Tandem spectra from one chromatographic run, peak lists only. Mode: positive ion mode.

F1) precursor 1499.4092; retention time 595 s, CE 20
m/e: 147.0645 207.0307 221.0828 222.0783 281.0479 282.0477 295.1010 341.0038 355.0688 356.0584 356.0745 357.0637 369.1184 370.1178 429.0873 430.0871 431.0862 503.1054 504.0988 505.1048 577.1270 1499.4104
Abundance: 7 3 54 4 40 10 28 12 100 7 10 7 15 8 63 23 12 33 17 3 3 72

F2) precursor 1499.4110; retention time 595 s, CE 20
m/e: 207.0336 221.0833 222.0810 281.0519 282.0396 295.1048 296.0910 341.0271 355.0699 356.0528 356.0685 357.0649 369.1195 370.1233 429.0870 430.0871 431.0856 503.0848 503.1205 504.1020 1482.3724 1499.4102
Abundance: 6 60 9 57 8 30 10 11 100 7 13 12 11 9 99 27 14 10 35 28 7 91

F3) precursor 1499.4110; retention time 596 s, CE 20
m/e: 147.0654 207.0269 221.0856 222.0831 281.0507 282.0479 295.1033 296.1065 341.0197 355.0713 356.0702 357.0697 369.1182 429.0487 429.0902 430.0732 430.0868 431.0822 503.0995 504.1120 505.1184 1499.4113
Abundance: 9 5 45 19 76 10 31 10 17 98 29 9 11 7 90 12 22 9 26 16 5 100

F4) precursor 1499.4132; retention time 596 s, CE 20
m/e: 207.0327 221.0834 222.0849 281.0485 282.0513 295.0779 295.1011 341.0175 341.0335 355.0678 356.0693 357.0646 369.1183 429.0868 430.0862 430.1077 431.0822 503.0829 503.1028 504.1037 505.1303 1499.4143
Abundance: 7 54 10 43 7 5 22 8 5 94 15 7 16 71 14 9 7 11 32 8 5 100

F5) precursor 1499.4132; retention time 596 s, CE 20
m/e: 147.0655 207.0207 207.0356 221.0841 281.0497 282.0529 295.1017 341.0097 355.0665 356.0735 369.1197 371.1133 416.0393 429.0871 430.0778 430.0970 431.0836 503.0859 503.1081 504.1145 505.0976 1499.4189
Abundance: 5 6 12 64 67 17 43 12 96 27 24 6 6 82 12 17 8 19 48 7 9 100

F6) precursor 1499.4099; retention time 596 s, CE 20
m/e: 147.0643 221.0847 222.0855 281.0478 282.0513 283.0475 295.0934 295.1097 341.0187 355.0692 356.0708 357.0696 369.1185 371.1275 400.9667 429.0858 430.0842 431.0864 503.1018 504.1095 577.1143 1499.3984
Abundance: 8 80 8 68 7 6 30 15 10 100 29 11 14 8 7 82 29 9 48 13 10 92

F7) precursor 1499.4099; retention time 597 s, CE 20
m/e: 221.0844 222.0877 281.0502 282.0540 283.0495 295.1022 296.1012 341.0225 355.0686 356.0689 357.0608 357.0781 369.1194 370.1134 370.1329 429.0862 430.0881 503.1063 504.1059 584.8558 1484.3896 1499.4050
Abundance: 56 6 53 14 7 35 9 10 87 27 7 6 14 6 5 85 22 36 13 7 8 100

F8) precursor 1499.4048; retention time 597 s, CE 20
m/e: 147.0642 221.0833 222.0866 281.0482 281.0636 282.0488 295.1034 296.0973 341.0170 342.0187 355.0703 356.0675 369.1279 415.0345 429.0726 429.0897 430.0812 431.0974 503.1059 504.0952 505.1019 1499.3969
Abundance: 6 50 8 44 15 9 39 7 6 7 100 22 7 7 27 74 24 9 40 14 10 96

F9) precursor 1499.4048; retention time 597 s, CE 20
m/e: 147.0661 216.9477 221.0833 222.0920 281.0485 295.1006 355.0690 356.0728 357.0613 357.0833 369.1081 370.1182 429.0874 430.0809 430.0957 431.0862 489.0657 503.1059 504.1071 577.1247 1497.2405 1499.4066
Abundance: 6 7 56 8 67 37 100 26 14 7 38 9 88 10 19 7 6 41 17 6 8 98

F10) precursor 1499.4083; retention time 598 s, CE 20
m/e: 207.0311 221.0851 281.0506 282.0482 283.0471 295.0977 341.0166 355.0682 355.2558 356.0678 357.0615 369.1177 429.0868 430.0711 430.0930 431.0855 503.1079 504.1170 505.1006 1482.3622 1483.3604 1499.4078
Abundance: 6 49 53 11 7 43 14 100 6 25 8 18 99 28 10 10 56 9 7 5 15 92

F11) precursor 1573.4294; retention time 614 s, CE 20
m/e: 147.0677 207.0283 221.0885 281.0491 282.0437 295.0934 295.1058 341.0217 355.0696 356.0738 357.0786 369.1209 429.0880 430.0845 430.1025 432.7053 503.1007 503.1353 504.1143 577.1393 1556.4381 1573.4320
Abundance: 4 13 69 40 6 10 32 9 95 17 7 17 87 19 7 4 30 5 12 6 5 100

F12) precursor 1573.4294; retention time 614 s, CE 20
m/e: 207.0305 209.0177 221.0683 221.0860 221.0980 222.0720 281.0506 282.0508 295.1031 296.1040 341.0147 355.0680 356.0706 357.0524 369.1311 415.0442 429.0895 430.0901 503.1030 504.1149 1556.4012 1573.4253
Abundance: 9 7 13 38 8 8 40 10 14 11 9 88 27 20 10 5 83 38 36 13 4 100

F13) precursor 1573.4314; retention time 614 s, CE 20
m/e: 221.0827 221.0932 222.0844 281.0500 295.1000 296.0992 355.0714 356.0639 356.0827 369.1248 416.0135 429.0865 430.0790 430.0984 431.0950 503.0892 503.1112 504.0795 504.1031 505.0737 577.1306 1573.4102
Abundance: 35 17 13 52 33 10 96 20 12 21 7 100 16 13 8 8 23 6 8 11 7 71

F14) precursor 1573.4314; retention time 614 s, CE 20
m/e: 207.0326 221.0820 222.0836 281.0503 282.0602 295.0948 295.1066 296.0877 296.1075 341.0197 355.0692 356.0708 369.1169 429.0898 430.0953 431.1006 503.0975 504.0842 504.1127 577.1284 990.8127 1573.4221
Abundance: 7 42 5 38 4 12 24 5 3 17 69 19 11 52 28 4 14 5 4 4 4 100

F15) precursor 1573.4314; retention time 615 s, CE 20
m/e: 221.0832 222.0875 281.0481 282.0494 295.1017 341.9931 355.0667 356.0672 357.0630 357.5062 369.1283 415.0369 429.0874 430.0834 431.0762 431.0926 431.9904 503.0990 503.1176 504.0962 578.1454 1573.4363
Abundance: 71 9 57 8 28 14 100 22 15 6 17 8 94 43 8 7 8 25 23 8 5 92

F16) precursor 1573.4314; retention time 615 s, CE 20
m/e: 147.0662 221.0811 281.0503 281.0649 282.0506 295.1013 355.0580 355.0716 356.0573 357.0732 369.1218 415.0265 429.0636 429.0884 430.0879 431.0910 503.0659 503.0961 503.1303 504.1067 1556.4434 1573.4321
Abundance: 6 73 35 9 9 30 36 93 7 7 16 6 19 85 25 10 17 47 6 14 10 100

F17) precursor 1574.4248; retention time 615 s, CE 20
m/e: 207.0352 221.0758 221.0849 222.0871 281.0417 281.0541 295.0987 295.1157 296.1018 341.0153 355.0707 356.0728 357.0682 369.1239 429.0852 430.0892 431.0899 503.0879 503.1174 504.1002 1572.4229 1574.4221
Abundance: 7 20 35 6 13 32 31 6 9 6 63 19 13 11 51 27 11 9 22 10 21 100

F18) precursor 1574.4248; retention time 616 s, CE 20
m/e: 207.0344 221.0770 221.0886 222.0817 281.0495 281.0624 282.0577 295.1020 296.0864 296.1060 341.0161 355.0685 356.0685 357.0779 369.1124 429.0868 430.0927 431.0889 503.1106 505.1008 1572.4301 1574.4368
Abundance: 8 33 32 19 32 8 8 24 7 9 6 81 24 11 20 60 19 9 29 9 20 100

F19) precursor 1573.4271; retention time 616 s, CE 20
m/e: 207.0334 221.0848 222.0819 281.0338 281.0519 281.0652 282.0517 295.1030 341.0191 355.0710 356.0690 369.1219 370.1216 415.0342 429.0880 430.0929 431.0870 503.1087 504.1035 562.9448 577.1165 1573.4357
Abundance: 6 56 6 16 51 14 6 28 5 84 15 17 6 6 68 20 11 38 9 6 5 100

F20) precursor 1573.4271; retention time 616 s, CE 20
m/e: 147.0656 221.0712 221.0837 222.0826 281.0509 282.0475 295.1004 295.1168 296.1042 341.0200 355.0717 356.0684 369.1204 415.0454 429.0862 430.0907 431.0826 503.1041 504.0830 504.1139 577.1295 1573.4279
Abundance: 6 19 68 5 40 7 18 8 7 5 72 24 17 4 72 14 7 31 6 9 4 100

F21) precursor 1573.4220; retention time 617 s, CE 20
m/e: 221.0833 281.0536 281.1594 295.1005 295.1153 296.0958 341.0119 355.0699 356.0626 356.0795 357.0672 369.1175 415.0371 429.0897 430.0693 430.0887 431.0815 503.0763 503.1121 504.0893 504.1279 1573.4403
Abundance: 63 54 8 31 17 10 10 100 16 14 14 13 11 94 20 26 8 10 46 17 10 98

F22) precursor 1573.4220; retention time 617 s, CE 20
m/e: 207.0341 221.0837 281.0306 281.0524 282.0393 282.0541 295.1045 297.0896 341.0095 342.0032 355.0360 355.0717 356.0732 369.1197 415.0325 429.0928 430.0889 503.0985 503.1226 504.0942 577.1127 1573.4287
Abundance: 9 57 4 35 5 4 30 4 20 10 8 100 13 14 12 64 12 22 7 6 7 93

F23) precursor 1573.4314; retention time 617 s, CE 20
m/e: 146.7700 207.0353 221.0798 221.0898 223.0825 281.0539 295.1054 296.1016 341.0177 355.0519 355.0722 356.0751 357.0719 369.1190 429.0875 430.0888 503.0965 503.1225 504.1144 505.1187 1544.7572 1573.4313
Abundance: 7 11 34 22 6 54 34 7 13 17 64 23 6 12 81 17 16 16 11 7 5 100

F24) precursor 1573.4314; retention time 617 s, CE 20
m/e: 221.0848 222.0841 281.0398 281.0534 282.0468 295.1015 296.1113 299.3709 341.0150 355.0702 356.0760 356.0902 357.0850 369.1141 370.1161 429.0538 429.0905 430.0835 430.1032 503.1129 504.1098 1573.4321
Abundance: 48 9 9 37 12 29 7 5 10 68 16 5 5 12 5 18 77 8 15 33 11 100

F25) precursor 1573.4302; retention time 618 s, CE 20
m/e: 207.0306 221.0862 223.0790 281.0531 295.1031 296.1076 341.0172 342.0254 355.0701 356.0714 357.0698 369.1133 369.1380 415.0427 429.0323 429.0699 429.0907 430.0927 503.1110 504.1053 577.1252 1573.4301
Abundance: 10 54 7 39 36 4 5 8 92 23 10 22 5 6 6 23 57 16 35 14 5 100

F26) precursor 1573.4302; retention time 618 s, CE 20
m/e: 147.0661 221.0859 223.0821 281.0361 281.0521 282.0526 295.1029 341.0152 355.0127 355.0698 356.0721 369.1174 415.0318 429.0909 430.0791 430.0971 431.0740 503.1095 504.1076 505.0859 1227.1207 1573.4357
Abundance: 5 38 4 10 34 7 32 8 4 73 20 19 10 75 17 10 4 40 4 3 5 100

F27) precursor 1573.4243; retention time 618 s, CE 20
m/e: 221.0840 222.0865 223.0771 281.0525 295.1043 296.0984 341.0132 355.0688 356.0751 357.0677 369.1196 370.1242 371.1214 416.0373 429.0862 430.0941 431.0869 431.1076 503.1039 504.1111 1543.3130 1573.4324
Abundance: 34 12 3 69 29 6 4 72 18 4 18 10 4 13 78 16 9 5 34 10 6 100

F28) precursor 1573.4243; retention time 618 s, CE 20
m/e: 207.0313 221.0829 222.0795 281.0500 282.0457 295.0968 295.1132 296.0991 297.1027 341.0239 355.0706 356.0726 357.0735 369.1118 369.1281 429.0835 430.0765 431.0875 503.1006 504.1121 577.1119 1573.4193
Abundance: 5 49 5 46 8 11 6 7 5 11 81 17 5 12 9 64 26 12 31 16 5 100

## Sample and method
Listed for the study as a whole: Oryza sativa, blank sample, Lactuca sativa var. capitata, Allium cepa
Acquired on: Waters Xevo G2 Q-Tof
Sample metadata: tissue: fruit storage parenchyma(fruit flesh); organism: Ananas comosus
Dataset: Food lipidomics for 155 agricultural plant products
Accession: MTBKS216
